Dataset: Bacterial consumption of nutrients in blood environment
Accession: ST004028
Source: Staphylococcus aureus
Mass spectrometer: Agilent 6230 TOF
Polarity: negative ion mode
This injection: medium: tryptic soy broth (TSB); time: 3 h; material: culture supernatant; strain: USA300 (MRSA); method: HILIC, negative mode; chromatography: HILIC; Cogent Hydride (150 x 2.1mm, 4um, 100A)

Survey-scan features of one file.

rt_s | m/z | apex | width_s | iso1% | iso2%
504 | 136.990 | 6.7e3 | 13 | - | -
504 | 242.102 | 6.4e3 | 39 | - | -
505 | 412.219 | 2.3e4 | 32 | - | -
507 | 378.917 | 7.3e3 | 350 | - | -
507 | 522.763 | 6.2e3 | 79 | - | -
508 | 239.088 | 7.2e3 | 8 | - | -
509 | 120.927 | 1.1e4 | 93 | - | -
510 | 120.038 | 1.3e4 | 111 | - | -
511 | 118.929 | 2.7e4 | 92 | - | -
511 | 177.065 | 1.1e4 | 105 | - | -
513 | 240.087 | 6.8e3 | 184 | - | -
515 | 173.092 | 1.8e4 | 16 | - | -
516 | 649.512 | 3.3e4 | 91 | - | -
516 | 459.325 | 1.5e4 | 198 | - | -
516 | 270.878 | 7.0e3 | 87 | - | -
516 | 551.318 | 6.2e3 | 29 | - | -
517 | 621.200 | 6.3e3 | 26 | - | -
518 | 242.088 | 9.3e3 | 5 | - | -
519 | 326.041 | 6.8e3 | 9 | - | -
520 | 428.215 | 7.6e3 | 32 | - | -
521 | 210.065 | 9.6e3 | 14 | - | -
521 | 131.081 | 7.2e3 | 13 | - | -
522 | 677.544 | 8.3e3 | 103 | - | -
522 | 266.932 | 7.9e3 | 80 | - | -
523 | 367.141 | 1.4e4 | 42 | - | -
523 | 258.049 | 1.3e4 | 15 | - | -
524 | 685.358 | 7.5e3 | 21 | 48 | -
525 | 341.181 | 1.5e4 | 30 | - | -
525 | 251.099 | 8.4e3 | 59 | - | -
525 | 668.344 | 7.3e3 | 19 | 45 | -
526 | 672.334 | 2.8e4 | 25 | 36 | 11
526 | 389.039 | 1.5e4 | 94 | - | -
526 | 1141.763 | 1.1e4 | 14 | 62 | 37
527 | 228.097 | 2.5e4 | 28 | - | -
527 | 756.296 | 2.4e4 | 23 | 42 | -
527 | 342.180 | 6.6e3 | 34 | - | -
528 | 650.514 | 1.4e4 | 103 | - | -
529 | 252.145 | 2.7e4 | 32 | - | -
529 | 526.155 | 1.4e4 | 19 | 27 | -
531 | 480.131 | 4.5e4 | 37 | - | -
531 | 740.323 | 1.2e4 | 23 | 43 | -
531 | 86.988 | 6.4e3 | 64 | - | -
531 | 827.267 | 6.3e3 | 11 | 43 | -
533 | 65.999 | 1.4e4 | 93 | - | -
533 | 186.917 | 8.7e3 | 72 | - | -
534 | 232.092 | 2.9e4 | 23 | - | -
534 | 488.199 | 2.6e4 | 22 | 30 | -
534 | 481.135 | 8.8e3 | 55 | - | -
534 | 510.181 | 8.3e3 | 20 | - | -
534 | 208.081 | 6.3e3 | 59 | - | -
535 | 321.068 | 2.3e4 | 4 | - | -
535 | 394.063 | 6.4e3 | 9 | - | -
536 | 333.005 | 1.3e4 | 9 | - | -
536 | 519.240 | 9.1e3 | 26 | - | -
537 | 225.061 | 3.4e4 | 72 | - | -
537 | 203.102 | 6.2e3 | 9 | - | -
538 | 608.339 | 8.7e3 | 20 | 46 | -
539 | 331.002 | 1.7e4 | 21 | 19 | -
539 | 310.102 | 1.5e4 | 22 | - | -
539 | 326.077 | 8.1e3 | 18 | - | -
540 | 224.076 | 3.2e4 | 45 | - | -
540 | 378.092 | 8.4e3 | 21 | - | -
540 | 284.132 | 7.8e3 | 9 | - | -
541 | 234.103 | 1.0e4 | 28 | - | -
541 | 135.028 | 7.8e3 | 85 | - | -
542 | 805.353 | 1.7e4 | 13 | 45 | 20
542 | 218.939 | 1.5e4 | 7 | - | -
542 | 333.009 | 1.4e4 | 14 | - | -
542 | 136.984 | 1.0e4 | 29 | - | -
542 | 298.009 | 9.2e3 | 8 | - | -
542 | 776.346 | 7.5e3 | 14 | 45 | -
542 | 300.077 | 7.4e3 | 21 | - | -
542 | 196.024 | 7.0e3 | 95 | - | -
542 | 589.311 | 6.7e3 | 73 | - | -
543 | 282.036 | 1.5e4 | 10 | - | -
543 | 791.339 | 1.3e4 | 15 | 46 | 22
543 | 448.162 | 7.5e3 | 11 | - | -
543 | 365.997 | 6.6e3 | 10 | - | -
543 | 765.303 | 6.2e3 | 14 | 52 | -
544 | 202.082 | 7.7e3 | 15 | - | -
545 | 775.344 | 2.0e4 | 13 | - | -
545 | 963.550 | 1.3e4 | 30 | - | -
545 | 129.968 | 1.3e4 | 111 | - | -
545 | 475.218 | 1.1e4 | 24 | 41 | -
545 | 355.195 | 9.6e3 | 12 | - | -
545 | 216.047 | 6.9e3 | 8 | - | -
546 | 253.093 | 1.6e4 | 35 | - | -
546 | 207.082 | 8.3e3 | 7 | - | -
546 | 812.303 | 6.3e3 | 13 | 51 | -
547 | 796.331 | 1.1e4 | 12 | 51 | -
547 | 224.999 | 6.2e3 | 35 | - | -
548 | 728.343 | 5.4e4 | 11 | 48 | 16
548 | 374.131 | 2.2e4 | 14 | 22 | -
548 | 406.193 | 1.6e4 | 26 | - | -
548 | 278.090 | 9.2e3 | 28 | - | -
548 | 753.414 | 6.1e3 | 12 | - | -
549 | 276.068 | 8.9e3 | 47 | - | -
550 | 295.055 | 1.1e4 | 16 | - | -
550 | 964.553 | 7.0e3 | 40 | 37 | -
551 | 162.076 | 5.2e4 | 11 | 9 | -
551 | 89.024 | 3.2e4 | 70 | - | -
551 | 549.180 | 2.1e4 | 11 | 31 | -
551 | 154.041 | 9.9e3 | 14 | - | -
551 | 571.162 | 8.1e3 | 12 | 37 | -
551 | 587.134 | 6.3e3 | 29 | - | -
552 | 152.047 | 1.6e4 | 13 | - | -
552 | 230.064 | 1.4e4 | 15 | - | -
552 | 354.168 | 8.0e3 | 10 | - | -
553 | 232.024 | 3.3e4 | 11 | - | -
553 | 532.251 | 1.9e4 | 12 | 39 | -
553 | 251.097 | 7.6e3 | 10 | - | -
553 | 221.997 | 7.4e3 | 10 | - | -
554 | 300.013 | 2.8e4 | 11 | 14 | -
554 | 573.307 | 1.4e4 | 65 | - | -
554 | 200.015 | 1.3e4 | 11 | - | -
554 | 417.188 | 1.1e4 | 8 | - | -
554 | 372.137 | 9.4e3 | 15 | - | -
554 | 783.352 | 8.5e3 | 11 | 48 | -
554 | 343.120 | 7.3e3 | 9 | - | -
554 | 315.987 | 6.5e3 | 10 | - | -
555 | 398.152 | 3.3e4 | 12 | 23 | 10
555 | 474.182 | 1.2e4 | 24 | - | -
555 | 344.108 | 7.5e3 | 9 | - | -
555 | 90.132 | 7.5e3 | 10 | - | -
556 | 435.198 | 3.1e4 | 10 | 28 | -
556 | 611.262 | 1.1e4 | 12 | - | -
556 | 278.031 | 1.0e4 | 10 | - | -
556 | 601.240 | 6.3e3 | 11 | 40 | -
557 | 292.064 | 5.0e4 | 37 | - | -
557 | 295.053 | 1.7e4 | 7 | - | -
557 | 462.185 | 8.7e3 | 11 | - | -
558 | 396.163 | 2.2e4 | 18 | 23 | -
559 | 388.146 | 4.5e4 | 10 | 25 | 11
559 | 544.212 | 2.9e4 | 7 | - | -
559 | 290.118 | 1.0e4 | 43 | - | -
559 | 529.260 | 9.3e3 | 15 | 42 | -
559 | 323.124 | 7.4e3 | 16 | - | -
560 | 402.116 | 2.5e4 | 15 | - | -
560 | 288.122 | 2.4e4 | 42 | - | -
560 | 744.333 | 1.0e4 | 11 | - | -
560 | 604.241 | 6.4e3 | 11 | - | -
561 | 385.134 | 2.7e4 | 9 | 20 | -
561 | 245.077 | 8.0e3 | 9 | - | -
561 | 415.192 | 7.9e3 | 8 | - | -
561 | 609.247 | 6.1e3 | 21 | - | -
562 | 453.121 | 1.6e4 | 10 | 24 | -
562 | 375.105 | 1.2e4 | 13 | 37 | 48
562 | 401.107 | 8.0e3 | 4 | - | -
562 | 469.098 | 7.5e3 | 10 | - | -
562 | 294.058 | 7.1e3 | 26 | - | -
563 | 442.109 | 6.6e3 | 9 | - | -
563 | 415.117 | 6.1e3 | 7 | - | -
564 | 404.140 | 3.6e4 | 9 | 23 | -
564 | 431.138 | 2.4e4 | 10 | 20 | -
564 | 555.244 | 2.4e4 | 11 | 32 | -
564 | 622.354 | 1.1e4 | 9 | 36 | -
564 | 289.118 | 1.0e4 | 18 | - | -
564 | 216.044 | 1.0e4 | 23 | - | -
564 | 426.122 | 9.1e3 | 11 | - | -
564 | 574.281 | 7.2e3 | 6 | - | -
564 | 360.146 | 6.0e3 | 7 | - | -
564 | 326.096 | 6.0e3 | 19 | - | -
564 | 357.119 | 6.0e3 | 5 | - | -
565 | 440.121 | 8.4e3 | 9 | - | -
566 | 333.139 | 4.5e4 | 9 | 20 | -
566 | 309.097 | 6.4e3 | 10 | - | -
566 | 450.161 | 6.2e3 | 40 | - | -
567 | 369.117 | 4.1e4 | 9 | - | -
567 | 327.094 | 9.6e3 | 10 | - | -
567 | 583.248 | 6.5e3 | 10 | - | -
568 | 259.103 | 5.2e4 | 9 | 13 | -
568 | 297.082 | 2.2e4 | 9 | - | -
568 | 325.088 | 6.4e3 | 12 | - | -
569 | 576.268 | 3.6e4 | 11 | 36 | 16
569 | 584.301 | 1.3e4 | 10 | 42 | -
569 | 571.238 | 1.3e4 | 7 | 30 | -
569 | 366.127 | 1.0e4 | 7 | - | -
569 | 589.300 | 6.2e3 | 10 | - | -
570 | 620.216 | 3.8e4 | 9 | 30 | -
570 | 635.247 | 3.7e4 | 11 | 37 | 16
570 | 497.196 | 3.1e4 | 5 | - | -
570 | 884.399 | 3.0e4 | 10 | 45 | 16
570 | 531.195 | 2.8e4 | 6 | 36 | -
570 | 417.127 | 2.8e4 | 8 | - | -
570 | 333.077 | 2.0e4 | 11 | 23 | -
570 | 569.231 | 1.5e4 | 6 | - | -
570 | 906.381 | 1.3e4 | 11 | 43 | 24
570 | 651.222 | 1.1e4 | 11 | - | -
570 | 323.061 | 1.0e4 | 7 | - | -
570 | 499.216 | 9.6e3 | 5 | - | -
570 | 448.168 | 8.6e3 | 9 | 36 | -
570 | 703.235 | 8.5e3 | 12 | - | -
570 | 644.246 | 8.0e3 | 13 | 44 | -
570 | 928.362 | 7.1e3 | 12 | 54 | -
571 | 328.089 | 1.5e4 | 7 | - | -
571 | 642.201 | 1.2e4 | 8 | 33 | -
571 | 585.225 | 7.3e3 | 9 | - | -
571 | 460.203 | 6.7e3 | 13 | - | -
572 | 851.362 | 1.5e4 | 9 | 54 | -
572 | 824.381 | 1.5e4 | 8 | 50 | -
